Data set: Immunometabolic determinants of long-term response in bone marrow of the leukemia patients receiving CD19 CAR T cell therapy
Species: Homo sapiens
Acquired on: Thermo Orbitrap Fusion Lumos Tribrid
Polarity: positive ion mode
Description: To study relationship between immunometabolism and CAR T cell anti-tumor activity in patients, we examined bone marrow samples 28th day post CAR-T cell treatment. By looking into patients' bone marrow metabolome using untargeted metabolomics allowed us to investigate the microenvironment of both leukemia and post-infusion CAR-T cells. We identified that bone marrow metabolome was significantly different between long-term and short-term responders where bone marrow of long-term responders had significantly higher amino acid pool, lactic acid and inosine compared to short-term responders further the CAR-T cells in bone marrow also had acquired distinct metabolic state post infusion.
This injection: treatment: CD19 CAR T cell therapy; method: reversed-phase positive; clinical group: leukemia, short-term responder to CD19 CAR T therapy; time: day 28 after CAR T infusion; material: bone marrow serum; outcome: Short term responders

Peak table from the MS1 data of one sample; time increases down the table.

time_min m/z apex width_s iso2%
10.49 637.494 1.4e6 2 -
10.49 733.513 1.1e6 14 -
10.49 736.502 9.3e5 4 -
10.50 178.289 4.3e6 4 -
10.50 862.645 1.5e6 6 -
10.50 682.431 1.4e6 12 -
10.50 693.480 1.1e6 4 -
10.51 513.387 1.7e6 6 -
10.51 733.031 1.2e6 10 -
10.52 586.434 3.5e6 7 -
10.52 659.482 2.8e6 3 -
10.52 556.442 1.9e6 4 -
10.52 755.043 1.6e6 6 -
10.52 885.493 1.6e6 14 -
10.52 600.468 1.4e6 4 -
10.52 644.495 1.2e6 5 -
10.52 835.603 1.1e6 51 -
10.52 733.760 1.1e6 7 -
10.52 531.317 9.4e5 11 -
10.53 810.593 3.2e6 74 -
10.53 744.554 2.2e6 48 -
10.53 512.416 1.6e6 6 -
10.53 788.608 1.5e6 33 -
10.53 572.414 9.7e5 12 -
10.53 638.700 9.3e5 4 -
10.55 221.117 6.3e6 2 -
10.55 228.232 5.0e6 3 -
10.55 221.616 4.6e6 2 -
10.55 115.964 3.3e6 35 -
10.55 442.272 2.8e6 2 -
10.55 571.370 2.4e6 3 -
10.55 190.001 2.2e6 2 -
10.55 222.114 2.1e6 2 -
10.55 570.871 1.9e6 2 -
10.55 540.535 1.8e6 2 -
10.55 468.390 1.7e6 5 -
10.55 441.772 1.7e6 2 -
10.55 285.243 1.6e6 2 -
10.55 100.967 1.4e6 46 -
10.56 116.962 6.5e6 5 -
10.56 190.999 5.7e6 3 -
10.56 144.982 5.1e6 21 -
10.56 123.080 4.7e6 39 -
10.56 506.080 1.7e6 2 -
10.56 559.371 1.4e6 3 -
10.56 732.526 1.3e6 6 -
10.56 434.754 1.2e6 3 -
10.56 465.357 1.0e6 11 -
10.56 558.363 9.8e5 2 -
10.56 394.316 9.7e5 10 -
10.57 508.340 2.9e6 9 -
10.57 564.421 1.6e6 6 -
10.57 424.364 1.5e6 5 -
10.57 759.275 1.2e6 5 -
10.57 738.505 1.1e6 5 -
10.57 711.747 8.8e5 5 -
10.57 704.685 8.7e5 3 -
10.58 637.468 1.9e6 7 -
10.58 799.028 1.3e6 23 -
10.58 711.018 1.2e6 9 -
10.58 401.264 1.0e6 12 -
10.58 447.347 8.8e5 32 -
10.59 350.290 1.1e6 10 -
10.59 464.314 1.1e6 6 -
10.60 713.493 1.1e6 10 -
10.60 292.888 1.0e6 7 -
10.60 419.748 1.0e6 6 -
10.60 726.999 9.1e5 7 -
10.60 784.065 8.8e5 6 -
10.61 710.516 1.5e6 6 -
10.61 334.912 1.3e6 37 -
10.61 773.531 1.2e6 7 -
10.61 707.691 1.1e6 12 -
10.61 806.077 9.2e5 6 -
10.62 116.962 5.0e6 3 -
10.62 542.408 1.3e6 4 -
10.63 501.394 1.3e6 3 -
10.63 615.456 9.9e5 10 -
10.63 770.529 9.3e5 4 -
10.64 733.509 1.5e6 2 -
10.64 688.502 9.1e5 10 -
10.65 570.355 5.7e6 7 -
10.65 737.263 9.8e5 9 -
10.65 763.125 9.6e5 5 -
10.65 358.222 8.8e5 15 -
10.66 653.210 1.3e6 3 -
10.66 403.357 9.3e5 5 -
10.66 584.379 9.0e5 2 -
10.67 704.986 1.1e6 5 -
10.67 737.011 9.6e5 9 -
10.68 336.311 3.0e6 3 -
10.68 364.342 2.1e6 2 -
10.68 380.337 1.4e6 4 -
10.68 689.004 1.1e6 7 -
10.68 795.546 1.0e6 10 -
10.68 772.528 9.0e5 6 -
10.68 615.957 8.9e5 7 -
10.69 319.284 3.8e6 3 -
10.69 463.131 1.7e6 2 -
10.69 341.266 1.7e6 2 -
10.69 371.101 1.5e6 3 -
10.70 335.152 5.4e6 2 -
10.70 467.373 3.4e6 3 -
10.70 336.150 3.3e6 3 -
10.70 449.363 1.6e6 3 -
10.70 337.147 1.5e6 2 -
10.70 833.585 1.5e6 20 -
10.70 711.993 1.3e6 9 -
10.70 431.352 1.3e6 3 -
10.70 748.270 1.2e6 12 -
10.70 744.012 1.1e6 6 -
10.70 489.356 1.0e6 8 -
10.70 770.569 8.8e5 20 -
10.71 784.794 8.8e5 13 -
10.72 728.104 1.6e6 3 -
10.72 811.530 1.4e6 4 -
10.72 716.492 1.3e6 2 -
10.72 228.232 1.3e6 4 -
10.72 678.071 9.5e5 5 -
10.72 754.320 9.4e5 5 -
10.73 736.507 1.7e6 13 -
10.73 162.967 1.5e6 48 -
10.73 678.473 1.3e6 7 -
10.73 593.442 1.1e6 4 -
10.73 116.962 5.6e6 25 -
10.73 302.141 2.0e6 6 -
10.73 301.642 1.3e6 8 -
10.73 166.989 1.1e6 61 -
10.73 786.340 1.1e6 6 -
10.73 716.096 9.3e5 11 -
10.74 568.337 2.3e6 11 -
10.74 112.520 1.1e6 4 -
10.74 811.029 1.1e6 8 -
10.74 603.274 1.0e6 9 -
10.74 757.322 9.8e5 4 -
10.74 774.733 8.8e5 9 -
10.75 144.982 5.2e6 6 -
10.75 719.098 1.5e6 4 -
10.75 777.936 1.5e6 5 -
10.75 821.567 1.2e6 8 -
10.75 493.389 1.1e6 8 -
10.75 710.293 9.6e5 13 -
10.75 741.015 9.6e5 4 -
10.75 698.484 8.9e5 7 -
10.76 777.538 1.7e6 20 -
10.76 352.321 1.7e6 3 -
10.76 700.488 1.4e6 4 -
10.76 704.244 1.1e6 4 -
10.76 815.561 1.1e6 7 -
10.76 803.953 1.1e6 8 -
10.76 715.498 1.0e6 7 -
10.76 786.538 9.8e5 11 -
10.77 681.074 1.2e6 12 -
10.77 771.028 1.2e6 6 -
10.77 753.519 1.1e6 16 -
10.77 774.035 1.0e6 4 -
10.77 824.567 9.7e5 7 -
10.77 707.156 9.1e5 4 -
10.78 206.605 5.2e6 3 -
10.78 263.237 4.0e6 3 -
10.78 614.484 3.6e6 5 -
10.78 206.106 3.5e6 3 -
10.78 383.244 3.2e6 2 -
10.78 190.999 3.0e6 3 -
10.78 597.387 2.2e6 3 -
10.78 226.619 2.1e6 3 -
10.78 411.203 2.0e6 2 -
10.78 774.531 1.8e6 2 -
10.78 777.737 1.4e6 12 -
10.78 762.526 1.4e6 6 -
10.78 207.103 1.4e6 2 -
10.78 730.907 1.3e6 15 -
10.78 491.373 1.2e6 11 -
10.78 355.283 1.1e6 6 -
10.78 337.274 1.1e6 2 -
10.78 726.505 1.1e6 14 -
10.78 788.545 1.0e6 7 -
10.78 672.469 9.1e5 6 -
10.79 658.510 2.2e6 5 -
10.79 537.415 1.5e6 3 -
10.79 738.510 9.7e5 5 -
10.80 570.458 4.2e6 6 -
10.80 386.166 3.4e6 2 -
10.80 268.246 2.8e6 42 -
10.80 385.167 2.5e6 2 -
10.80 795.047 1.4e6 3 -
10.80 811.599 1.1e6 47 -
10.80 568.566 1.1e6 3 -
10.80 717.525 1.0e6 5 -
10.81 526.431 5.0e6 5 -
10.81 777.867 9.0e5 7 -
10.82 654.332 4.3e6 3 -
10.82 483.408 1.6e6 7 -
10.82 675.471 1.1e6 16 -
10.83 682.363 6.5e6 3 -
10.83 659.288 1.1e6 2 -
10.83 112.519 9.8e5 3 -
10.83 799.028 8.8e5 6 -
10.84 123.080 5.0e6 11 -
10.84 367.189 2.5e6 2 -
